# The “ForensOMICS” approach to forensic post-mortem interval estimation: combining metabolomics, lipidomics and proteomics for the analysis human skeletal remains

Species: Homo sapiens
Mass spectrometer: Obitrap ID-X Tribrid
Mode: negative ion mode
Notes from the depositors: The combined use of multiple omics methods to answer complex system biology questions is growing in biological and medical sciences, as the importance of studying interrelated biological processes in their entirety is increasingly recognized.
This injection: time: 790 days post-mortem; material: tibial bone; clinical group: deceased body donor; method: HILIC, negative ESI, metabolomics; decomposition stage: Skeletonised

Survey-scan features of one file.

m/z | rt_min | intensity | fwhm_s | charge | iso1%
1127.011 | 3.47 | 2.4e4 | 5 | - | -
908.639 | 3.47 | 2.4e4 | 5 | - | -
469.911 | 3.48 | 2.9e4 | 13 | - | -
437.323 | 3.48 | 2.8e4 | 11 | - | -
1070.166 | 3.48 | 2.4e4 | 3 | 1 | 65
797.162 | 3.49 | 4.2e4 | 6 | - | -
898.612 | 3.49 | 3.7e4 | 5 | 1 | 57
625.150 | 3.49 | 3.3e4 | 39 | - | -
843.153 | 3.49 | 2.7e4 | 5 | - | -
697.408 | 3.49 | 2.7e4 | 8 | - | -
798.163 | 3.50 | 3.9e4 | 6 | 1 | 74
382.973 | 3.50 | 2.8e4 | 5 | - | -
768.186 | 3.50 | 2.8e4 | 6 | 1 | 64
844.153 | 3.50 | 2.7e4 | 4 | - | -
370.339 | 3.52 | 9.3e4 | 19 | - | -
456.343 | 3.52 | 2.4e4 | 20 | - | -
403.262 | 3.54 | 3.6e4 | 6 | - | -
402.979 | 3.54 | 2.5e4 | 8 | - | -
658.429 | 3.54 | 2.4e4 | 8 | - | -
427.341 | 3.55 | 2.6e4 | 5 | - | -
947.177 | 3.55 | 2.4e4 | 11 | 1 | 87
763.461 | 3.56 | 7.3e4 | 4 | 1 | 37
593.476 | 3.56 | 4.4e4 | 18 | - | -
993.168 | 3.56 | 3.3e4 | 6 | 1 | 84
833.186 | 3.56 | 2.6e4 | 6 | - | -
869.162 | 3.57 | 4.3e4 | 5 | 1 | 81
896.181 | 3.57 | 3.8e4 | 7 | 1 | 74
444.222 | 3.58 | 1.0e5 | 5 | 1 | 40
471.258 | 3.58 | 3.3e4 | 5 | - | -
466.243 | 3.59 | 7.3e4 | 6 | - | -
586.458 | 3.59 | 3.0e4 | 8 | - | -
872.161 | 3.59 | 2.8e4 | 8 | - | -
634.470 | 3.60 | 5.1e4 | 5 | 1 | 39
613.477 | 3.61 | 2.7e4 | 8 | - | -
495.440 | 3.62 | 2.9e4 | 6 | 1 | 48
710.464 | 3.62 | 2.5e4 | 8 | 1 | 66
575.465 | 3.63 | 5.7e4 | 13 | - | -
596.487 | 3.63 | 4.5e4 | 8 | - | -
608.524 | 3.65 | 5.5e4 | 6 | 1 | 39
431.311 | 3.65 | 4.6e4 | 6 | 1 | 34
576.469 | 3.66 | 3.2e4 | 5 | - | -
720.407 | 3.66 | 2.5e4 | 6 | - | -
1075.577 | 3.67 | 5.9e4 | 6 | 1 | 72
1029.587 | 3.67 | 3.4e4 | 6 | - | -
511.435 | 3.67 | 2.7e4 | 7 | - | -
397.330 | 3.69 | 2.3e4 | 6 | - | -
879.191 | 3.70 | 6.8e4 | 5 | 1 | 87
413.362 | 3.71 | 1.1e5 | 17 | 1 | 29
955.189 | 3.71 | 4.4e4 | 7 | 1 | 90
582.471 | 3.71 | 4.2e4 | 10 | 1 | 42
917.601 | 3.71 | 3.3e4 | 6 | - | -
599.462 | 3.71 | 3.1e4 | 12 | - | -
572.442 | 3.71 | 2.9e4 | 13 | - | -
1070.168 | 3.71 | 2.6e4 | 5 | - | -
1030.590 | 3.71 | 2.3e4 | 6 | - | -
553.481 | 3.73 | 8.8e4 | 7 | 1 | 49
356.305 | 3.74 | 5.8e4 | 6 | - | -
1069.167 | 3.74 | 3.3e4 | 6 | - | -
577.445 | 3.75 | 1.1e5 | 7 | 1 | 30
574.448 | 3.75 | 6.1e4 | 6 | - | -
534.487 | 3.75 | 4.0e4 | 12 | 1 | 36
602.444 | 3.75 | 3.6e4 | 6 | 1 | 45
1151.697 | 3.75 | 2.3e4 | 6 | - | -
402.979 | 3.78 | 2.5e4 | 5 | - | -
377.299 | 3.78 | 2.3e4 | 40 | - | -
380.294 | 3.81 | 9.5e4 | 6 | 1 | 27
505.331 | 3.81 | 3.4e4 | 6 | - | -
491.248 | 3.83 | 3.7e4 | 31 | 1 | 38
519.407 | 3.83 | 3.0e4 | 5 | - | -
423.325 | 3.85 | 4.7e4 | 4 | 1 | 26
559.470 | 3.85 | 2.9e4 | 24 | 1 | 46
516.836 | 3.86 | 3.5e4 | 8 | - | -
603.497 | 3.86 | 2.9e4 | 15 | 1 | 48
731.329 | 3.87 | 4.4e4 | 9 | 1 | 44
454.388 | 3.87 | 2.6e4 | 7 | - | -
468.329 | 3.88 | 5.8e4 | 16 | - | -
409.367 | 3.88 | 3.5e4 | 12 | - | -
649.283 | 3.88 | 2.3e4 | 10 | - | -
519.326 | 3.89 | 6.3e4 | 14 | 1 | 41
398.304 | 3.89 | 3.8e4 | 6 | - | -
377.243 | 3.89 | 2.4e4 | 31 | - | -
715.625 | 3.90 | 1.2e5 | 16 | 1 | 59
368.258 | 3.90 | 8.1e4 | 6 | 1 | 33
829.711 | 3.90 | 6.9e4 | 13 | 1 | 51
569.404 | 3.90 | 4.7e4 | 13 | - | -
787.664 | 3.90 | 3.6e4 | 12 | 1 | 63
683.490 | 3.90 | 3.5e4 | 12 | - | -
442.239 | 3.91 | 1.1e5 | 6 | 1 | 35
570.241 | 3.91 | 3.5e4 | 5 | - | -
446.233 | 3.91 | 3.3e4 | 5 | - | -
473.253 | 3.92 | 3.4e4 | 8 | - | -
655.300 | 3.92 | 3.3e4 | 12 | - | -
798.812 | 3.92 | 2.4e4 | 14 | - | -
587.313 | 3.94 | 4.7e4 | 10 | - | -
441.356 | 3.94 | 1.2e5 | 6 | 1 | 28
568.401 | 3.94 | 1.1e5 | 16 | - | -
682.488 | 3.94 | 5.7e4 | 14 | - | -
560.502 | 3.94 | 2.6e4 | 9 | - | -
581.296 | 3.94 | 2.5e4 | 11 | - | -
723.287 | 3.94 | 2.4e4 | 13 | - | -
595.492 | 3.96 | 4.8e4 | 6 | 1 | 37
488.892 | 3.96 | 3.0e4 | 9 | - | -
697.408 | 3.96 | 2.6e4 | 14 | - | -
730.826 | 3.97 | 3.1e4 | 23 | - | -
394.273 | 3.98 | 3.0e4 | 6 | - | -
923.218 | 3.99 | 2.5e4 | 7 | 1 | 83
604.459 | 4.02 | 3.9e4 | 9 | 1 | 33
788.550 | 4.03 | 2.5e4 | 7 | - | -
1167.695 | 4.04 | 2.6e4 | 6 | - | -
518.300 | 4.04 | 2.5e4 | 6 | - | -
477.320 | 4.06 | 1.1e5 | 6 | 1 | 24
459.325 | 4.06 | 7.6e4 | 6 | 1 | 39
494.310 | 4.06 | 3.5e4 | 4 | - | -
467.291 | 4.07 | 3.8e4 | 5 | - | -
742.545 | 4.07 | 3.3e4 | 6 | 1 | 53
647.484 | 4.10 | 4.5e4 | 11 | 1 | 39
794.507 | 4.11 | 6.7e4 | 6 | 1 | 46
577.481 | 4.14 | 1.2e5 | 11 | 1 | 49
457.286 | 4.15 | 3.1e4 | 6 | - | -
1011.659 | 4.15 | 2.8e4 | 7 | 1 | 59
1021.688 | 4.16 | 4.3e4 | 6 | 1 | 65
479.372 | 4.16 | 3.7e4 | 6 | - | -
707.472 | 4.16 | 3.4e4 | 8 | 1 | 39
505.331 | 4.16 | 3.1e4 | 12 | - | -
920.170 | 4.20 | 3.3e4 | 6 | - | -
691.500 | 4.20 | 3.1e4 | 6 | - | -
573.450 | 4.21 | 1.1e5 | 6 | 1 | 42
917.170 | 4.22 | 8.1e4 | 8 | - | -
439.414 | 4.22 | 5.6e4 | 8 | - | -
843.205 | 4.22 | 3.2e4 | 6 | 1 | 61
411.219 | 4.22 | 2.4e4 | 4 | - | -
1152.704 | 4.23 | 9.3e4 | 6 | 1 | 33
871.180 | 4.23 | 6.2e4 | 7 | - | -
495.366 | 4.23 | 4.7e4 | 5 | 1 | 36
387.095 | 4.23 | 4.5e4 | 7 | - | -
664.561 | 4.23 | 3.1e4 | 6 | 1 | 61
918.171 | 4.24 | 7.9e4 | 7 | 1 | 77
872.181 | 4.24 | 5.9e4 | 6 | 1 | 82
842.204 | 4.24 | 2.8e4 | 8 | - | -
584.824 | 4.24 | 2.5e4 | 14 | - | -
1151.701 | 4.26 | 1.3e5 | 6 | - | -
472.238 | 4.26 | 3.4e4 | 23 | - | -
778.511 | 4.26 | 2.6e4 | 6 | 1 | 58
401.923 | 4.29 | 2.7e4 | 24 | - | -
605.512 | 4.29 | 2.6e4 | 12 | 1 | 58
737.540 | 4.29 | 2.6e4 | 6 | - | -
509.455 | 4.30 | 8.8e4 | 9 | 1 | 41
945.179 | 4.30 | 3.4e4 | 9 | - | -
943.181 | 4.30 | 3.1e4 | 5 | - | -
1068.187 | 4.30 | 2.7e4 | 6 | 1 | 93
970.199 | 4.31 | 3.1e4 | 9 | 1 | 95
717.516 | 4.33 | 4.6e4 | 6 | - | -
792.796 | 4.36 | 2.4e4 | 47 | - | -
556.879 | 4.37 | 3.6e4 | 14 | - | -
412.121 | 4.38 | 8.1e4 | 67 | - | -
634.343 | 4.39 | 2.5e4 | 49 | - | -
650.806 | 4.41 | 2.7e4 | 19 | - | -
459.325 | 4.42 | 8.0e4 | 6 | 1 | 48
991.775 | 4.43 | 2.9e4 | 5 | 1 | 56
377.243 | 4.43 | 2.6e4 | 16 | - | -
397.367 | 4.44 | 1.2e5 | 21 | 1 | 29
1033.785 | 4.44 | 2.6e4 | 9 | - | -
440.287 | 4.44 | 2.3e4 | 8 | - | -
512.969 | 4.47 | 5.6e4 | 9 | 1 | 31
377.294 | 4.47 | 5.0e4 | 5 | - | -
516.964 | 4.49 | 2.3e4 | 20 | - | -
524.996 | 4.50 | 2.3e4 | 20 | - | -
954.210 | 4.51 | 5.2e4 | 6 | 1 | 80
747.426 | 4.51 | 2.7e4 | 24 | - | -
370.159 | 4.51 | 2.7e4 | 17 | - | -
953.209 | 4.52 | 4.7e4 | 8 | - | -
1145.185 | 4.52 | 2.7e4 | 4 | 1 | 53
1029.207 | 4.53 | 5.6e4 | 5 | 1 | 99
380.861 | 4.53 | 2.8e4 | 12 | - | -
516.836 | 4.53 | 2.4e4 | 6 | - | -
536.503 | 4.53 | 9.5e4 | 6 | 1 | 42
642.376 | 4.56 | 3.6e4 | 9 | - | -
522.998 | 4.56 | 2.6e4 | 25 | - | -
913.786 | 4.57 | 4.0e4 | 6 | 1 | 63
561.486 | 4.57 | 2.8e4 | 16 | - | -
678.813 | 4.57 | 2.4e4 | 18 | - | -
606.321 | 4.58 | 3.1e4 | 8 | - | -
853.460 | 4.58 | 2.9e4 | 6 | - | -
689.391 | 4.58 | 2.7e4 | 12 | - | -
549.450 | 4.58 | 2.7e4 | 7 | - | -
583.213 | 4.58 | 2.4e4 | 16 | - | -
718.491 | 4.59 | 2.8e4 | 6 | - | -
403.309 | 4.59 | 2.5e4 | 7 | - | -
785.474 | 4.60 | 4.9e4 | 6 | 1 | 57
593.403 | 4.60 | 4.7e4 | 6 | 1 | 48
617.489 | 4.60 | 3.8e4 | 8 | 1 | 56
644.508 | 4.60 | 2.6e4 | 5 | - | -
607.326 | 4.60 | 2.4e4 | 10 | - | -
717.487 | 4.62 | 6.5e4 | 7 | - | -
650.503 | 4.62 | 6.1e4 | 6 | 1 | 29
469.378 | 4.62 | 3.4e4 | 5 | - | -
619.307 | 4.63 | 6.2e4 | 6 | - | -
1135.703 | 4.63 | 6.0e4 | 6 | 1 | 66
580.529 | 4.63 | 5.4e4 | 6 | - | -
741.494 | 4.63 | 2.3e4 | 2 | - | -
522.321 | 4.64 | 4.1e4 | 6 | 1 | 38
620.309 | 4.67 | 3.4e4 | 6 | - | -
383.144 | 4.69 | 2.6e4 | 104 | - | -
705.516 | 4.71 | 3.0e4 | 5 | 1 | 47
445.258 | 4.72 | 9.9e4 | 133 | - | -
658.288 | 4.72 | 3.0e4 | 18 | - | -
575.465 | 4.73 | 7.7e4 | 5 | 1 | 48
764.565 | 4.73 | 2.7e4 | 9 | 1 | 46
461.304 | 4.75 | 6.9e4 | 6 | - | -
666.456 | 4.76 | 2.9e4 | 5 | - | -
615.402 | 4.77 | 3.0e4 | 7 | - | -
462.307 | 4.78 | 2.7e4 | 6 | - | -
597.409 | 4.79 | 1.0e5 | 7 | 1 | 40
711.386 | 4.79 | 5.4e4 | 6 | 1 | 51
1119.709 | 4.79 | 4.1e4 | 6 | 1 | 69
587.380 | 4.79 | 3.7e4 | 7 | 1 | 50
795.500 | 4.79 | 3.6e4 | 7 | - | -
614.399 | 4.80 | 8.1e4 | 7 | - | -
872.653 | 4.80 | 2.9e4 | 8 | - | -
871.650 | 4.83 | 4.2e4 | 9 | - | -
553.329 | 4.85 | 3.3e4 | 49 | - | -
446.261 | 4.85 | 3.0e4 | 5 | - | -
607.528 | 4.85 | 2.4e4 | 12 | - | -
517.298 | 4.86 | 6.9e4 | 15 | 1 | 36
622.346 | 4.87 | 5.0e4 | 6 | - | -
575.354 | 4.88 | 3.1e4 | 8 | - | -
497.338 | 4.89 | 1.1e5 | 6 | 1 | 39
524.357 | 4.89 | 1.1e5 | 6 | 1 | 31
621.344 | 4.89 | 9.5e4 | 7 | - | -
735.526 | 4.89 | 2.5e4 | 6 | - | -
724.809 | 4.90 | 3.5e4 | 36 | - | -
397.292 | 4.91 | 2.5e4 | 6 | - | -
692.853 | 4.91 | 2.3e4 | 18 | - | -
637.429 | 4.93 | 2.7e4 | 7 | 1 | 46
505.331 | 4.93 | 2.5e4 | 5 | - | -
396.289 | 4.94 | 5.2e4 | 7 | - | -
607.419 | 4.98 | 4.7e4 | 6 | 1 | 36
549.450 | 5.01 | 4.9e4 | 6 | 1 | 34
678.813 | 5.02 | 2.5e4 | 58 | - | -
411.382 | 5.03 | 4.8e4 | 24 | - | -
761.542 | 5.03 | 4.3e4 | 6 | 1 | 49
626.534 | 5.04 | 6.0e4 | 7 | 1 | 36
616.505 | 5.05 | 4.1e4 | 5 | 1 | 31
643.524 | 5.05 | 3.5e4 | 7 | 1 | 50
621.471 | 5.10 | 3.9e4 | 8 | - | -
452.311 | 5.11 | 2.6e4 | 6 | - | -
676.476 | 5.12 | 1.1e5 | 6 | 1 | 47
579.497 | 5.13 | 5.0e4 | 10 | 1 | 35
684.337 | 5.13 | 4.8e4 | 7 | - | -
695.463 | 5.14 | 2.5e4 | 12 | 1 | 71
945.198 | 5.17 | 1.1e5 | 6 | 1 | 86
458.889 | 5.17 | 2.4e4 | 5 | - | -
916.223 | 5.19 | 4.8e4 | 6 | 1 | 86
1049.718 | 5.21 | 4.3e4 | 7 | 1 | 89
878.582 | 5.24 | 2.3e4 | 4 | - | -
505.330 | 5.26 | 3.9e4 | 6 | 1 | 37
646.854 | 5.26 | 3.3e4 | 71 | - | -
1039.690 | 5.26 | 3.1e4 | 6 | 1 | 58
1019.198 | 5.26 | 2.6e4 | 7 | - | -
1023.702 | 5.26 | 2.3e4 | 5 | - | -
981.223 | 5.29 | 4.1e4 | 8 | 1 | 75
991.480 | 5.29 | 2.8e4 | 6 | - | -
855.505 | 5.31 | 6.2e4 | 6 | 1 | 43
923.493 | 5.31 | 3.2e4 | 6 | - | -
787.519 | 5.32 | 1.2e5 | 7 | 1 | 48
598.458 | 5.32 | 5.8e4 | 5 | 1 | 37
459.325 | 5.32 | 5.3e4 | 7 | 1 | 37
365.341 | 5.33 | 3.1e4 | 9 | - | -
873.666 | 5.34 | 6.1e4 | 7 | 1 | 45
659.507 | 5.34 | 2.4e4 | 6 | 1 | 55
1179.731 | 5.34 | 4.5e4 | 7 | 1 | 83
623.450 | 5.35 | 5.1e4 | 6 | - | -
621.434 | 5.38 | 4.3e4 | 6 | 1 | 44
891.505 | 5.38 | 2.3e4 | 7 | 1 | 72
809.515 | 5.40 | 5.8e4 | 9 | 1 | 58
1189.750 | 5.41 | 8.1e4 | 5 | 1 | 75
794.518 | 5.41 | 2.3e4 | 7 | - | -
881.521 | 5.42 | 4.9e4 | 6 | - | -
915.595 | 5.43 | 3.1e4 | 6 | - | -
813.534 | 5.44 | 9.8e4 | 7 | 1 | 58
949.507 | 5.45 | 3.4e4 | 6 | - | -
882.524 | 5.45 | 2.8e4 | 8 | - | -
1044.218 | 5.45 | 2.3e4 | 3 | - | -
572.466 | 5.46 | 4.5e4 | 6 | 1 | 37
916.599 | 5.46 | 2.5e4 | 5 | - | -
518.383 | 5.47 | 9.1e4 | 6 | 1 | 51
1192.768 | 5.47 | 5.9e4 | 6 | 1 | 46
472.377 | 5.47 | 3.9e4 | 6 | - | -
735.518 | 5.47 | 2.4e4 | 7 | - | -
535.374 | 5.48 | 5.2e4 | 6 | 1 | 48
1027.227 | 5.48 | 4.8e4 | 6 | 1 | 91
768.523 | 5.48 | 3.6e4 | 9 | 1 | 49
632.360 | 5.49 | 5.2e4 | 5 | 1 | 36
639.354 | 5.50 | 3.0e4 | 6 | - | -
1103.225 | 5.50 | 2.9e4 | 5 | 1 | 106
1106.222 | 5.50 | 2.6e4 | 4 | - | -
446.374 | 5.51 | 4.5e4 | 5 | 1 | 27
377.243 | 5.51 | 2.6e4 | 33 | - | -
510.348 | 5.52 | 2.6e4 | 14 | - | -
579.497 | 5.54 | 2.5e4 | 9 | - | -
841.576 | 5.57 | 4.0e4 | 5 | 1 | 56
759.521 | 5.58 | 2.3e4 | 14 | - | -
599.465 | 5.60 | 4.6e4 | 5 | 1 | 54
798.425 | 5.61 | 2.3e4 | 11 | - | -
543.436 | 5.63 | 7.3e4 | 6 | 1 | 33
551.466 | 5.63 | 6.8e4 | 6 | - | -
518.414 | 5.63 | 2.5e4 | 6 | - | -
431.351 | 5.64 | 2.3e4 | 7 | - | -
526.446 | 5.65 | 1.2e5 | 6 | 1 | 38
640.423 | 5.65 | 5.7e4 | 5 | 1 | 45
405.326 | 5.65 | 3.0e4 | 5 | - | -
516.417 | 5.66 | 7.8e4 | 6 | 1 | 36
774.375 | 5.66 | 3.4e4 | 32 | - | -
835.532 | 5.67 | 2.4e4 | 7 | - | -
578.455 | 5.69 | 2.3e4 | 5 | - | -
624.490 | 5.70 | 2.7e4 | 5 | - | -
761.536 | 5.70 | 2.6e4 | 6 | 1 | 71
645.469 | 5.71 | 3.0e4 | 6 | 1 | 46
507.439 | 5.71 | 2.9e4 | 7 | - | -
650.805 | 5.71 | 2.4e4 | 19 | - | -
721.547 | 5.73 | 6.6e4 | 5 | 1 | 51
623.486 | 5.73 | 5.3e4 | 6 | - | -
513.429 | 5.73 | 3.4e4 | 7 | - | -
656.823 | 5.74 | 4.4e4 | 67 | - | -
724.869 | 5.74 | 3.0e4 | 10 | - | -
786.839 | 5.74 | 2.8e4 | 14 | - | -
692.485 | 5.74 | 2.5e4 | 6 | - | -
667.441 | 5.75 | 2.9e4 | 6 | - | -
569.451 | 5.77 | 9.0e4 | 7 | 1 | 41
542.432 | 5.78 | 9.9e4 | 6 | - | -
666.438 | 5.78 | 5.9e4 | 7 | - | -
590.549 | 5.78 | 3.0e4 | 5 | 1 | 48
656.882 | 5.79 | 4.8e4 | 103 | - | -
420.904 | 5.79 | 3.0e4 | 34 | - | -
512.876 | 5.79 | 2.6e4 | 7 | - | -
544.430 | 5.80 | 2.3e4 | 8 | - | -
510.879 | 5.81 | 6.2e4 | 103 | - | -
835.531 | 5.84 | 3.2e4 | 7 | - | -
765.575 | 5.85 | 3.6e4 | 9 | - | -
624.865 | 5.85 | 2.9e4 | 57 | - | -
488.321 | 5.88 | 3.6e4 | 14 | 1 | 42
937.508 | 5.88 | 3.1e4 | 6 | - | -
759.573 | 5.88 | 2.9e4 | 9 | - | -
801.534 | 5.89 | 1.1e5 | 5 | 1 | 50
869.521 | 5.89 | 5.8e4 | 5 | 1 | 37
640.837 | 5.89 | 3.7e4 | 61 | - | -
706.596 | 5.89 | 3.7e4 | 5 | - | -
774.485 | 5.89 | 2.8e4 | 7 | - | -
489.285 | 5.89 | 2.7e4 | 5 | - | -
575.469 | 5.89 | 2.5e4 | 5 | - | -
660.431 | 5.91 | 8.9e4 | 6 | 1 | 41
633.411 | 5.91 | 6.5e4 | 5 | 1 | 33
757.417 | 5.92 | 9.7e4 | 6 | 1 | 54
711.427 | 5.92 | 4.2e4 | 5 | 1 | 45
823.531 | 5.93 | 6.6e4 | 8 | 1 | 55
558.451 | 5.93 | 2.7e4 | 7 | - | -
551.466 | 5.93 | 2.5e4 | 6 | - | -
763.572 | 5.95 | 5.5e4 | 32 | - | -
761.536 | 5.96 | 3.7e4 | 7 | - | -
500.850 | 5.96 | 2.6e4 | 26 | - | -
577.481 | 5.97 | 9.1e4 | 6 | 1 | 41
797.397 | 5.97 | 2.3e4 | 34 | - | -
442.892 | 5.98 | 6.6e4 | 108 | - | -
376.902 | 5.98 | 3.1e4 | 8 | - | -
688.422 | 5.98 | 2.8e4 | 12 | 1 | 47
671.463 | 5.99 | 7.2e4 | 13 | 1 | 42
374.905 | 6.02 | 5.5e4 | 212 | - | -
491.248 | 6.03 | 4.1e4 | 29 | - | -
698.482 | 6.03 | 3.2e4 | 9 | - | -
759.564 | 6.03 | 2.6e4 | 8 | 1 | 71
605.334 | 6.04 | 6.1e4 | 71 | - | -
615.519 | 6.04 | 3.3e4 | 5 | - | -
611.465 | 6.05 | 9.4e4 | 6 | 1 | 40
772.374 | 6.06 | 9.5e4 | 63 | 1 | 69
831.546 | 6.07 | 8.8e4 | 6 | 1 | 44
899.532 | 6.07 | 5.2e4 | 5 | 1 | 40
782.539 | 6.07 | 4.3e4 | 6 | 1 | 58
845.415 | 6.07 | 2.6e4 | 18 | - | -
588.474 | 6.08 | 1.2e5 | 6 | 1 | 41
615.493 | 6.08 | 1.0e5 | 6 | 1 | 37
712.480 | 6.08 | 7.3e4 | 6 | 1 | 58
533.455 | 6.08 | 2.7e4 | 7 | 1 | 41
1068.664 | 6.09 | 8.4e4 | 6 | 1 | 55
614.498 | 6.10 | 3.2e4 | 5 | - | -
697.479 | 6.11 | 6.9e4 | 15 | - | -
760.512 | 6.11 | 3.0e4 | 11 | - | -
586.482 | 6.11 | 2.6e4 | 6 | - | -
922.606 | 6.12 | 6.0e4 | 6 | 1 | 66
436.875 | 6.13 | 4.6e4 | 56 | - | -
612.497 | 6.13 | 3.6e4 | 6 | - | -
990.241 | 6.14 | 4.1e4 | 6 | 1 | 96
634.466 | 6.14 | 3.0e4 | 6 | 1 | 40
987.150 | 6.14 | 2.5e4 | 5 | 1 | 70
1019.216 | 6.15 | 1.1e5 | 6 | 1 | 92
974.215 | 6.16 | 2.6e4 | 4 | - | -
678.813 | 6.17 | 2.4e4 | 19 | - | -
708.825 | 6.18 | 2.9e4 | 39 | - | -
596.487 | 6.19 | 3.6e4 | 5 | - | -
580.863 | 6.19 | 2.5e4 | 4 | - | -
575.429 | 6.20 | 5.3e4 | 8 | 1 | 37
